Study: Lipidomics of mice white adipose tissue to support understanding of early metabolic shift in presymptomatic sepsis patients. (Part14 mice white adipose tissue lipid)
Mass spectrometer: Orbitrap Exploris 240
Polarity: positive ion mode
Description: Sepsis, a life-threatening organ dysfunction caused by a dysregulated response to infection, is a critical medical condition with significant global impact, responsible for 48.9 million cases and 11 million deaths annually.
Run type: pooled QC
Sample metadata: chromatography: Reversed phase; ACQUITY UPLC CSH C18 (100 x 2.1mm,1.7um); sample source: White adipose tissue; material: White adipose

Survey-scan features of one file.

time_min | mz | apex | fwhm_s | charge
8.36 | 1161.234 | 1.6e6 | 8 | 1
8.36 | 832.294 | 1.1e6 | 8 | 1
8.36 | 806.568 | 7.2e5 | 10 | 1
8.38 | 986.221 | 1.9e6 | 14 | -
8.38 | 1132.201 | 9.4e5 | 9 | 1
8.39 | 805.266 | 4.3e6 | 7 | 1
8.39 | 601.444 | 1.9e6 | 8 | 1
8.39 | 988.215 | 1.6e6 | 15 | -
8.39 | 985.236 | 1.3e6 | 12 | -
8.39 | 984.236 | 1.2e6 | 13 | -
8.39 | 781.187 | 1.2e6 | 8 | 1
8.40 | 624.520 | 1.9e6 | 9 | 1
8.40 | 966.281 | 1.8e6 | 6 | 1
8.40 | 728.266 | 1.3e6 | 8 | 1
8.40 | 942.228 | 1.3e6 | 11 | -
8.41 | 596.489 | 4.2e6 | 9 | 1
8.41 | 617.418 | 1.8e6 | 8 | 1
8.41 | 940.229 | 1.8e6 | 8 | -
8.41 | 770.509 | 1.2e6 | 8 | 1
8.41 | 918.152 | 6.2e5 | 7 | -
8.42 | 638.536 | 1.2e6 | 9 | 1
8.42 | 917.151 | 6.5e5 | 11 | -
8.43 | 969.259 | 2.4e6 | 9 | 1
8.43 | 968.260 | 2.4e6 | 10 | -
8.43 | 804.226 | 1.5e6 | 8 | 1
8.43 | 652.551 | 1.4e6 | 10 | 1
8.44 | 954.244 | 7.7e5 | 8 | -
8.44 | 955.244 | 7.7e5 | 8 | 1
8.47 | 941.230 | 1.4e6 | 10 | -
8.47 | 864.230 | 1.3e6 | 8 | 1
8.47 | 943.228 | 7.5e5 | 10 | 1
8.49 | 836.197 | 2.7e6 | 14 | 1
8.50 | 606.509 | 6.7e6 | 8 | -
8.50 | 656.525 | 1.2e6 | 8 | -
8.52 | 627.439 | 2.4e6 | 8 | 1
8.53 | 611.465 | 3.1e6 | 9 | 1
8.53 | 634.541 | 1.1e6 | 8 | 1
8.54 | 607.513 | 2.9e6 | 8 | 1
8.54 | 794.605 | 1.0e6 | 14 | 1
8.55 | 718.574 | 3.7e6 | 22 | -
8.55 | 796.584 | 2.9e6 | 10 | 1
8.55 | 764.520 | 7.2e5 | 9 | 1
8.56 | 702.212 | 2.1e6 | 5 | 1
8.56 | 814.559 | 7.3e5 | 11 | 1
8.56 | 972.165 | 6.8e5 | 8 | 1
8.58 | 792.591 | 1.5e6 | 17 | 1
8.58 | 1028.225 | 9.9e5 | 8 | 1
8.59 | 1044.204 | 2.0e6 | 8 | 1
8.59 | 719.578 | 1.7e6 | 22 | -
8.60 | 554.514 | 2.7e6 | 8 | 1
8.61 | 774.544 | 1.9e6 | 11 | 1
8.61 | 1063.215 | 1.1e6 | 15 | -
8.61 | 627.604 | 6.6e5 | 6 | 1
8.63 | 596.169 | 4.3e6 | 8 | 1
8.63 | 536.504 | 3.5e6 | 8 | 1
8.63 | 576.496 | 1.5e6 | 7 | 1
8.63 | 1119.278 | 6.8e5 | 12 | 1
8.65 | 1062.216 | 1.1e6 | 18 | -
8.65 | 1064.213 | 9.8e5 | 15 | 1
8.72 | 724.527 | 1.0e6 | 9 | 1
8.74 | 982.185 | 6.5e6 | 9 | 1
8.74 | 742.575 | 2.0e6 | 12 | 1
8.74 | 975.083 | 1.3e6 | 9 | 1
8.75 | 1010.216 | 6.7e6 | 9 | 1
8.75 | 996.200 | 3.4e6 | 9 | 1
8.76 | 768.590 | 5.5e6 | 11 | 1
8.77 | 910.218 | 5.2e6 | 11 | 1
8.77 | 852.247 | 3.8e6 | 53 | -
8.77 | 875.182 | 3.3e6 | 9 | 1
8.77 | 853.232 | 3.0e6 | 11 | 1
8.78 | 1074.287 | 3.5e6 | 9 | 1
8.78 | 728.266 | 1.4e6 | 14 | 1
8.78 | 716.523 | 1.3e6 | 10 | -
8.78 | 880.261 | 1.1e6 | 11 | -
8.78 | 881.262 | 1.0e6 | 12 | -
8.78 | 882.261 | 9.4e5 | 9 | 1
8.78 | 889.232 | 9.2e5 | 9 | 1
8.78 | 751.547 | 6.9e5 | 10 | -
8.78 | 1240.155 | 6.9e5 | 9 | -
8.78 | 817.192 | 6.1e5 | 9 | 1
8.79 | 938.247 | 9.7e5 | 11 | 1
8.81 | 704.231 | 1.4e6 | 14 | -
8.81 | 750.543 | 1.3e6 | 11 | -
8.82 | 909.295 | 7.7e5 | 12 | -
8.82 | 717.526 | 6.3e5 | 10 | -
8.83 | 834.220 | 8.2e5 | 11 | -
8.88 | 760.201 | 2.9e6 | 9 | 1
8.90 | 774.592 | 9.0e5 | 13 | 1
8.90 | 743.173 | 6.3e5 | 9 | 1
8.92 | 1148.306 | 1.8e6 | 11 | 1
8.95 | 772.585 | 7.0e6 | 13 | 1
8.95 | 674.513 | 4.6e6 | 11 | 1
8.95 | 794.606 | 3.1e6 | 13 | 1
8.95 | 734.570 | 1.6e6 | 12 | 1
8.96 | 766.538 | 7.5e5 | 13 | -
8.98 | 984.237 | 1.2e6 | 13 | -
8.98 | 968.258 | 6.2e5 | 5 | -
8.99 | 1127.098 | 8.3e5 | 11 | 1
8.99 | 1087.144 | 7.0e5 | 9 | 1
8.99 | 1238.155 | 6.3e5 | 10 | 1
9.00 | 1146.217 | 2.6e6 | 11 | 1
9.00 | 1131.185 | 8.3e5 | 9 | -
9.00 | 969.258 | 6.2e5 | 6 | 1
9.01 | 1132.201 | 6.2e6 | 9 | 1
9.01 | 674.572 | 3.3e6 | 9 | 1
9.01 | 912.199 | 1.3e6 | 5 | -
9.01 | 1125.101 | 6.8e5 | 11 | 1
9.01 | 1130.185 | 6.8e5 | 10 | -
9.02 | 660.556 | 6.2e6 | 7 | 1
9.02 | 615.498 | 1.5e6 | 8 | 1
9.02 | 704.212 | 1.1e6 | 99 | 1
9.04 | 1251.972 | 9.9e5 | 7 | 1
9.04 | 727.537 | 6.9e5 | 10 | -
9.07 | 746.509 | 1.8e6 | 9 | 1
9.07 | 656.525 | 8.6e5 | 10 | 1
9.08 | 762.476 | 7.1e5 | 8 | 1
9.10 | 954.154 | 1.0e6 | 12 | 1
9.10 | 798.599 | 9.1e5 | 14 | -
9.11 | 982.312 | 5.4e6 | 10 | -
9.11 | 984.311 | 4.2e6 | 10 | 1
9.11 | 732.610 | 3.1e6 | 10 | 1
9.11 | 803.162 | 1.6e6 | 10 | 1
9.11 | 1087.251 | 1.1e6 | 13 | -
9.13 | 954.281 | 7.5e6 | 8 | 1
9.13 | 968.297 | 3.2e6 | 9 | 1
9.13 | 909.227 | 2.9e6 | 9 | -
9.13 | 886.342 | 2.2e6 | 8 | -
9.13 | 947.179 | 1.5e6 | 9 | 1
9.13 | 1074.290 | 1.5e6 | 10 | -
9.14 | 731.606 | 7.5e6 | 10 | -
9.14 | 714.250 | 6.9e6 | 9 | 1
9.14 | 983.313 | 4.8e6 | 10 | -
9.14 | 744.590 | 4.5e6 | 12 | 1
9.14 | 910.221 | 4.1e6 | 11 | 1
9.14 | 1072.234 | 2.9e6 | 14 | 1
9.14 | 801.162 | 2.3e6 | 9 | 1
9.14 | 887.343 | 2.0e6 | 8 | 1
9.14 | 908.239 | 1.7e6 | 8 | -
9.14 | 931.202 | 1.5e6 | 9 | -
9.14 | 932.199 | 1.5e6 | 8 | 1
9.14 | 931.251 | 1.4e6 | 10 | -
9.14 | 914.217 | 7.3e5 | 9 | -
9.15 | 1075.289 | 1.7e6 | 11 | 1
9.15 | 1086.251 | 1.2e6 | 12 | -
9.15 | 1088.250 | 1.1e6 | 14 | 1
9.15 | 956.153 | 9.1e5 | 12 | 1
9.19 | 913.218 | 1.3e6 | 10 | -
9.19 | 552.535 | 7.3e5 | 9 | 1
9.20 | 479.446 | 1.5e6 | 9 | 1
9.20 | 754.538 | 7.3e5 | 9 | 1
9.20 | 524.504 | 6.5e5 | 9 | 1
9.21 | 1100.266 | 3.4e6 | 14 | 1
9.21 | 461.435 | 6.8e5 | 8 | 1
9.21 | 656.208 | 6.4e5 | 9 | 1
9.23 | 654.211 | 1.5e6 | 9 | -
9.23 | 752.551 | 8.5e5 | 16 | -
9.23 | 804.225 | 6.8e5 | 10 | 1
9.24 | 750.543 | 5.1e6 | 16 | -
9.27 | 751.547 | 2.5e6 | 16 | -
9.27 | 756.551 | 1.7e6 | 9 | 1
9.31 | 594.244 | 8.5e6 | 9 | 1
9.32 | 923.219 | 1.1e6 | 8 | -
9.32 | 922.218 | 1.0e6 | 9 | -
9.32 | 792.592 | 6.9e5 | 11 | 1
9.33 | 950.249 | 1.6e6 | 9 | 1
9.33 | 898.184 | 9.5e5 | 8 | -
9.34 | 770.605 | 1.1e6 | 17 | 1
9.34 | 633.529 | 9.0e5 | 10 | -
9.34 | 653.454 | 7.0e5 | 9 | 1
9.37 | 840.575 | 6.7e5 | 12 | -
9.38 | 1194.818 | 8.2e5 | 9 | 1
9.38 | 954.301 | 7.1e5 | 10 | -
9.39 | 821.206 | 1.1e6 | 10 | 1
9.39 | 655.212 | 8.7e5 | 9 | -
9.45 | 730.574 | 1.3e6 | 12 | -
9.46 | 760.238 | 4.4e6 | 11 | 1
9.46 | 853.251 | 1.7e6 | 78 | -
9.46 | 1134.198 | 1.2e6 | 20 | -
9.47 | 1162.232 | 3.2e6 | 13 | -
9.47 | 838.218 | 1.6e6 | 9 | -
9.47 | 890.281 | 1.3e6 | 6 | 1
9.47 | 1164.231 | 1.2e6 | 11 | 1
9.47 | 1146.216 | 7.2e5 | 16 | 1
9.48 | 1160.233 | 2.8e6 | 13 | -
9.49 | 1132.201 | 1.3e6 | 20 | 1
9.49 | 1135.196 | 9.7e5 | 16 | -
9.49 | 932.203 | 8.5e5 | 4 | -
9.50 | 687.497 | 1.0e6 | 8 | -
9.50 | 703.469 | 8.1e5 | 5 | -
9.50 | 894.294 | 8.0e5 | 59 | -
9.51 | 700.528 | 5.4e6 | 10 | 1
9.51 | 1163.232 | 2.1e6 | 13 | -
9.51 | 985.239 | 1.8e6 | 8 | 1
9.51 | 912.526 | 7.8e5 | 5 | -
9.51 | 950.190 | 6.7e5 | 5 | -
9.53 | 1161.234 | 3.2e6 | 14 | -
9.53 | 1149.308 | 8.7e5 | 8 | -
9.53 | 1148.304 | 7.4e5 | 7 | -
9.53 | 706.573 | 7.3e5 | 8 | 1
9.54 | 860.329 | 4.6e6 | 12 | -
